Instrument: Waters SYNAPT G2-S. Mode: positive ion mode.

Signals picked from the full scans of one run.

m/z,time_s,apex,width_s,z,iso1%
166.097,459,5.9e2,12,-,-
257.082,459,5.8e2,5,-,-
265.085,459,5.8e2,9,-,-
246.113,459,5.4e2,7,-,-
264.106,459,5.2e2,11,-,-
232.118,459,5.1e2,10,-,-
687.192,459,4.9e2,10,-,-
357.165,460,2.5e3,6,1,13
261.108,460,1.7e3,5,-,-
283.129,460,1.3e3,8,1,24
456.153,460,1.2e3,10,-,-
644.183,460,1.0e3,4,-,-
301.140,460,9.1e2,7,-,-
451.123,460,8.6e2,6,-,-
203.103,460,8.2e2,7,-,-
264.120,460,8.1e2,8,-,-
216.086,460,7.3e2,7,-,-
416.159,460,7.1e2,4,-,-
318.129,460,6.8e2,4,-,-
274.111,460,6.3e2,5,-,-
212.104,460,5.4e2,7,-,-
244.116,460,5.2e2,8,-,-
257.113,460,5.0e2,34,-,-
243.043,460,4.8e2,12,-,-
275.160,461,2.0e3,5,1,21
295.128,461,1.6e3,8,-,-
834.236,461,1.1e3,23,-,-
336.164,461,8.9e2,11,-,-
271.140,461,6.5e2,8,-,-
275.123,461,5.4e2,6,-,-
324.155,461,5.3e2,10,-,-
241.031,461,4.9e2,8,-,-
393.135,462,1.5e3,9,-,-
585.287,462,1.0e3,18,-,-
215.139,462,9.6e2,8,-,-
224.092,462,9.3e2,5,-,-
341.135,462,6.7e2,13,-,-
168.065,463,2.0e3,5,-,-
247.129,463,9.6e2,8,-,-
204.086,463,8.8e2,13,-,-
118.086,463,6.8e2,10,-,-
246.108,463,6.6e2,10,-,-
471.207,463,5.9e2,6,-,-
316.052,463,5.9e2,15,-,-
253.118,463,4.9e2,36,-,-
101.059,464,1.7e3,6,-,-
313.052,464,1.4e3,7,-,-
340.063,464,1.2e3,6,1,20
370.073,464,5.1e2,4,-,-
360.201,465,1.7e3,9,-,-
316.174,465,1.1e3,6,-,-
380.155,465,7.8e2,10,-,-
268.299,465,5.9e2,11,-,-
316.050,465,5.8e2,10,-,-
218.113,466,2.3e3,9,-,-
227.091,466,9.9e2,7,-,-
798.464,466,7.2e2,6,2,59
174.040,466,6.2e2,10,-,-
244.129,466,5.5e2,16,-,-
362.216,467,1.6e3,7,-,-
357.072,467,1.5e3,18,-,-
262.103,467,1.1e3,5,-,-
224.102,467,8.8e2,7,-,-
177.123,467,7.1e2,16,-,-
260.147,467,6.9e2,14,-,-
272.115,467,6.0e2,10,-,-
262.049,467,5.4e2,14,-,-
311.123,468,2.4e3,6,-,-
834.238,468,1.3e3,57,-,-
269.149,468,9.3e2,9,-,-
812.437,468,7.8e2,5,-,-
246.109,468,6.0e2,13,-,-
271.129,470,1.8e3,5,-,-
302.160,470,1.7e3,9,-,-
212.091,470,8.6e2,10,-,-
301.140,470,8.4e2,5,-,-
233.149,470,5.2e2,10,-,-
211.058,471,1.1e3,5,-,-
384.187,471,9.5e2,19,-,-
362.148,471,9.3e2,6,-,-
306.153,471,8.8e2,9,-,-
310.165,471,8.5e2,6,-,-
216.099,471,8.0e2,7,-,-
362.174,471,7.1e2,19,-,-
322.149,471,6.1e2,22,-,-
190.107,472,1.6e3,19,-,-
340.062,473,1.9e3,5,-,-
237.036,473,9.3e2,5,-,-
424.181,473,6.4e2,19,-,-
325.138,473,6.0e2,15,-,-
258.144,473,5.7e2,9,-,-
243.133,473,5.4e2,11,-,-
241.031,473,4.9e2,5,-,-
261.145,474,2.4e3,6,-,-
162.022,474,2.0e3,7,-,-
144.065,474,1.9e3,5,-,-
686.193,474,1.3e3,9,-,-
178.049,474,9.2e2,5,-,-
420.032,474,8.4e2,7,-,-
251.102,474,7.5e2,6,-,-
234.096,474,7.2e2,9,-,-
188.035,474,7.1e2,7,-,-
256.094,474,6.9e2,25,-,-
284.329,474,5.8e2,11,-,-
222.097,474,5.3e2,10,-,-
164.037,474,5.0e2,11,-,-
356.181,475,1.8e3,10,1,18
297.107,475,1.2e3,6,-,-
265.084,475,9.2e2,6,-,-
277.102,475,7.7e2,17,1,25
250.154,475,7.6e2,16,-,-
302.136,475,6.8e2,6,-,-
233.114,475,6.6e2,7,-,-
303.164,475,6.6e2,15,-,-
187.108,475,5.7e2,8,-,-
612.179,475,5.2e2,30,-,-
320.146,475,5.2e2,12,-,-
833.239,476,1.7e3,39,-,-
290.135,476,1.6e3,7,-,-
260.149,476,1.3e3,7,-,-
204.123,476,1.1e3,6,-,-
160.039,476,6.5e2,7,-,-
431.248,476,5.3e2,9,-,-
361.087,477,2.1e3,6,-,-
304.138,477,1.4e3,5,-,-
242.015,477,9.9e2,4,-,-
317.095,477,9.1e2,9,-,-
252.021,477,7.4e2,5,-,-
270.099,477,6.1e2,7,-,-
226.119,477,5.6e2,9,-,-
272.124,477,5.3e2,7,-,-
152.107,477,5.0e2,13,-,-
271.129,478,2.0e3,6,1,14
327.095,478,1.7e3,5,-,-
311.121,478,1.6e3,5,-,-
238.069,478,1.6e3,6,-,-
170.081,478,1.4e3,19,-,-
184.097,478,1.1e3,6,-,-
289.138,478,9.1e2,4,-,-
517.093,478,7.3e2,7,-,-
207.065,478,6.9e2,5,-,-
198.076,478,6.0e2,33,-,-
141.054,478,5.5e2,7,-,-
317.084,478,5.5e2,15,-,-
346.185,478,5.1e2,6,-,-
230.102,479,1.7e3,18,-,-
365.142,479,7.5e2,21,-,-
321.081,479,6.5e2,5,-,-
501.120,479,5.9e2,8,-,-
315.155,479,5.3e2,20,-,-
287.142,480,2.3e3,26,-,-
496.165,480,2.3e3,8,1,22
288.144,480,2.1e3,7,-,-
268.079,480,1.3e3,5,-,-
511.249,480,1.2e3,17,-,-
242.066,480,8.6e2,7,-,-
194.082,480,5.2e2,9,-,-
339.091,480,4.9e2,6,-,-
344.133,481,1.9e3,5,1,18
151.075,481,1.3e3,8,-,-
168.102,481,1.2e3,16,-,-
149.059,481,6.0e2,8,-,-
175.039,481,5.6e2,15,-,-
308.096,481,5.0e2,14,-,-
190.090,481,5.0e2,15,-,-
144.065,482,2.3e3,6,-,-
211.071,482,1.8e3,19,-,-
155.081,482,1.8e3,20,-,-
226.068,482,1.7e3,7,-,-
404.058,482,1.6e3,4,-,-
420.032,482,1.6e3,4,-,-
488.201,482,9.1e2,5,-,-
160.039,482,7.4e2,5,-,-
381.115,482,7.3e2,16,-,-
598.281,482,7.0e2,11,1,49
425.239,482,6.4e2,7,-,-
279.093,482,6.0e2,14,-,-
201.066,482,5.7e2,4,-,-
240.086,482,5.3e2,7,-,-
272.076,482,4.8e2,7,-,-
290.086,483,2.1e3,15,-,-
212.102,483,1.1e3,6,-,-
611.187,483,6.5e2,9,-,-
348.088,483,6.4e2,7,-,-
197.044,483,6.0e2,13,-,-
194.046,483,5.1e2,24,-,-
265.084,484,1.1e3,7,-,-
143.082,484,7.8e2,6,-,-
153.066,484,6.3e2,12,-,-
364.063,484,6.3e2,7,-,-
381.118,484,4.9e2,17,-,-
568.270,486,2.0e3,12,1,38
259.092,486,2.0e3,13,-,-
176.091,486,1.9e3,6,-,-
312.155,486,1.6e3,11,-,-
231.068,486,1.1e3,8,-,-
384.149,486,1.0e3,6,-,-
248.092,486,9.0e2,8,-,-
636.084,486,8.3e2,11,-,-
487.155,486,5.0e2,15,-,-
360.068,486,5.0e2,12,-,-
440.212,487,1.4e3,24,-,-
290.134,487,1.0e3,8,-,-
207.065,487,9.5e2,6,-,-
300.153,487,7.2e2,8,-,-
248.094,487,5.7e2,11,-,-
253.155,487,4.9e2,19,-,-
238.037,488,1.4e3,5,-,-
270.101,488,1.1e3,12,-,-
793.441,488,1.1e3,5,2,73
408.179,488,9.5e2,10,1,34
312.105,488,8.8e2,7,-,-
192.032,488,7.7e2,6,-,-
472.108,488,5.3e2,6,-,-
126.022,489,1.4e3,8,-,-
288.080,489,6.6e2,14,-,-
301.150,489,6.4e2,21,-,-
786.361,489,5.9e2,6,-,-
234.133,489,5.5e2,8,-,-
141.102,489,4.9e2,9,-,-
325.140,489,4.8e2,4,-,-
258.097,490,1.3e3,5,-,-
278.150,490,8.1e2,7,-,-
102.055,490,7.0e2,13,-,-
336.105,490,6.3e2,10,-,-
129.055,490,5.9e2,7,-,-
297.094,490,5.6e2,22,-,-
613.055,490,5.1e2,4,-,-
142.050,491,2.7e3,6,-,-
213.075,491,1.6e3,5,-,-
302.134,491,1.6e3,20,-,-
124.039,491,1.1e3,7,-,-
354.129,491,8.7e2,4,-,-
357.135,491,7.6e2,18,-,-
541.260,491,7.0e2,22,-,-
467.247,491,6.2e2,6,-,-
170.045,491,6.1e2,6,-,-
176.074,491,5.4e2,7,-,-
126.055,492,2.3e3,51,-,-
274.058,492,1.2e3,13,-,-
197.081,492,9.9e2,6,-,-
211.144,492,6.6e2,17,-,-
260.144,492,5.7e2,16,-,-
185.092,492,5.0e2,21,-,-
241.049,493,2.7e3,6,-,-
162.112,493,1.6e3,7,-,-
195.043,493,1.4e3,6,-,-
171.076,493,1.3e3,13,-,-
261.145,493,9.3e2,6,-,-
298.122,493,6.2e2,16,-,-
370.171,493,5.2e2,4,-,-
319.126,493,5.2e2,10,-,-
360.128,494,2.5e3,5,-,-
342.118,494,1.4e3,8,-,-
542.255,494,1.3e3,9,-,-
132.077,494,7.9e2,6,-,-
247.128,494,7.2e2,8,-,-
194.117,494,6.0e2,13,-,-
317.171,495,1.4e3,6,-,-
244.165,495,7.7e2,11,-,-
148.060,495,7.2e2,18,-,-
280.138,495,6.9e2,17,-,-
347.156,495,6.6e2,8,-,-
184.096,495,6.1e2,12,-,-
214.071,495,6.0e2,34,-,-
272.171,495,5.6e2,18,-,-
320.168,496,1.3e3,4,-,-
300.155,496,7.7e2,6,-,-
352.183,496,7.4e2,14,-,-
292.102,496,7.4e2,7,-,-
253.118,496,5.3e2,17,-,-
653.134,496,4.8e2,14,-,-
271.059,497,2.2e3,6,1,25
351.175,497,2.1e3,19,-,-
213.087,497,1.9e3,21,-,-
447.090,497,1.9e3,4,1,25
195.076,497,8.3e2,12,-,-
385.147,497,7.3e2,12,-,-
180.102,497,6.1e2,15,-,-
340.009,497,5.4e2,7,-,-
342.202,497,5.2e2,4,-,-
339.151,497,5.1e2,21,-,-
210.087,498,2.7e3,8,-,-
156.077,498,1.5e3,9,-,-
258.097,498,1.2e3,8,-,-
333.165,498,1.2e3,12,1,21
181.108,498,9.0e2,7,-,-
177.070,498,8.0e2,3,-,-
204.033,498,6.4e2,10,-,-
325.139,498,6.1e2,4,-,-
180.075,498,6.0e2,15,-,-
186.076,498,5.5e2,26,-,-
199.060,499,2.4e3,6,-,-
217.070,499,1.9e3,6,-,-
110.071,499,1.8e3,10,-,-
129.066,499,1.2e3,8,-,-
786.363,499,1.1e3,6,-,-
138.055,499,9.8e2,53,-,-
111.055,499,9.7e2,8,-,-
387.222,499,9.4e2,3,-,-
115.039,499,5.0e2,10,-,-
164.082,499,4.9e2,6,-,-
179.070,500,2.1e3,6,-,-
203.054,500,6.8e2,6,-,-
328.185,500,5.2e2,7,-,-
166.086,502,1.2e3,8,-,-
253.079,502,8.3e2,19,-,-
268.299,502,7.3e2,68,-,-
771.361,502,6.9e2,5,-,-
309.144,502,6.4e2,12,-,-
155.070,502,5.9e2,7,-,-
270.064,503,2.6e3,15,-,-
310.175,503,1.4e3,27,1,23
439.140,503,1.3e3,7,-,-
315.129,503,1.3e3,7,-,-
323.126,503,9.7e2,6,-,-
273.155,503,9.3e2,13,-,-
252.053,503,7.0e2,7,-,-
488.081,503,6.5e2,14,-,-
573.191,503,6.1e2,28,-,-
311.123,504,1.9e3,5,-,-
514.533,504,1.7e3,77,-,-
455.116,504,1.7e3,7,-,-
761.218,504,9.7e2,55,-,-
233.114,504,9.0e2,8,-,-
501.228,504,6.9e2,5,-,-
459.474,504,6.4e2,36,-,-
237.134,505,2.4e3,5,-,-
376.195,505,1.9e3,5,-,-
122.071,505,1.1e3,4,-,-
244.140,505,1.1e3,5,-,-
315.083,505,1.1e3,31,-,-
401.119,505,9.6e2,20,-,-
295.103,505,8.0e2,10,-,-
267.109,505,7.3e2,6,-,-
426.220,505,6.4e2,5,-,-
143.081,505,6.3e2,16,-,-
304.173,505,5.5e2,12,-,-
112.039,505,4.9e2,13,-,-
299.149,506,2.3e3,23,-,-
156.065,506,1.3e3,34,-,-
198.037,506,1.2e3,4,-,-
324.128,506,7.4e2,11,-,-
321.081,506,5.5e2,21,-,-
543.130,507,2.7e3,9,1,17
410.165,507,2.7e3,9,1,21
527.156,507,2.5e3,8,1,21
325.112,507,2.1e3,11,-,-
145.049,507,1.7e3,18,-,-
134.044,507,1.3e3,7,-,-
163.060,507,1.1e3,13,-,-
258.145,507,9.8e2,11,-,-
284.331,507,9.7e2,47,-,-
343.063,507,8.3e2,8,-,-
285.072,507,7.7e2,13,-,-
131.045,507,7.2e2,5,-,-
259.089,507,5.7e2,12,-,-
379.084,507,5.5e2,16,-,-
522.201,507,5.0e2,15,-,-
302.162,507,4.8e2,12,-,-
347.071,508,2.7e3,11,-,-
338.144,508,1.9e3,30,-,-
686.200,508,1.8e3,31,-,-
227.102,508,1.7e3,16,-,-
240.086,508,1.6e3,4,-,-
245.149,508,1.5e3,17,-,-
323.159,508,1.4e3,5,-,-
127.039,508,1.3e3,12,-,-
329.061,508,1.3e3,7,-,-
122.024,508,9.9e2,4,-,-
285.070,508,9.5e2,4,-,-
256.093,508,8.6e2,5,-,-
835.236,508,7.8e2,43,-,-
295.128,508,6.9e2,18,-,-
527.244,508,6.5e2,15,-,-
372.127,508,6.0e2,11,-,-
241.118,508,5.6e2,16,-,-
702.185,508,4.8e2,10,-,-
430.170,509,2.6e3,5,1,26
140.034,509,1.6e3,5,-,-
329.047,509,1.5e3,6,-,-
482.147,509,1.3e3,6,-,-
232.140,509,1.0e3,7,-,-
218.101,509,9.7e2,5,-,-
432.116,509,9.4e2,7,-,-
227.139,509,8.7e2,17,-,-
355.072,509,8.4e2,7,-,-
503.078,509,7.9e2,6,-,-
303.069,509,7.3e2,7,-,-
168.102,509,6.9e2,8,-,-
395.057,509,6.5e2,9,-,-
762.217,509,6.5e2,48,-,-
416.177,509,5.2e2,16,-,-
195.112,510,1.5e3,6,-,-
450.126,510,1.2e3,5,-,-
296.160,510,1.2e3,8,-,-
281.110,510,9.2e2,6,-,-
100.039,510,9.0e2,5,-,-
292.138,510,8.9e2,7,-,-
142.050,510,8.1e2,7,-,-
